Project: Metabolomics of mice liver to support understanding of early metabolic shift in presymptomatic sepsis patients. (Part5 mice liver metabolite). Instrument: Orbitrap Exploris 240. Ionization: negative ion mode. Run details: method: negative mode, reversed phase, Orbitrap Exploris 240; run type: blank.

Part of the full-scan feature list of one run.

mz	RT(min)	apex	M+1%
259.872	11.78	2.7e4	-
454.135	11.78	2.5e4	-
102.934	11.79	8.7e4	-
349.867	11.79	4.5e4	-
624.754	11.79	4.4e4	-
157.863	11.79	4.0e4	-
793.690	11.79	4.0e4	-
135.895	11.79	3.3e4	-
190.923	11.79	3.1e4	-
222.841	11.80	3.3e4	-
191.946	11.82	3.6e4	-
172.894	11.82	3.2e4	-
722.792	11.82	2.9e4	-
219.951	11.83	9.6e4	-
262.858	11.83	4.2e4	-
306.924	11.83	4.2e4	-
203.074	11.83	3.8e4	-
167.923	11.83	3.1e4	-
690.750	11.83	3.0e4	-
455.786	11.83	3.0e4	-
566.772	11.83	2.9e4	-
191.937	11.83	2.8e4	-
483.791	11.83	2.5e4	-
778.711	11.84	3.3e4	-
522.776	11.84	3.2e4	-
289.895	11.84	3.1e4	-
327.906	11.84	2.7e4	-
146.884	11.85	3.8e4	-
579.812	11.85	3.4e4	-
102.932	11.86	1.0e5	-
209.919	11.86	4.7e4	-
790.697	11.86	3.7e4	-
667.703	11.86	3.7e4	-
444.879	11.86	3.4e4	-
665.776	11.86	2.9e4	-
602.765	11.86	2.6e4	-
452.923	11.88	4.0e4	-
276.896	11.88	3.5e4	-
340.203	11.88	2.5e4	-
305.910	11.88	2.4e4	-
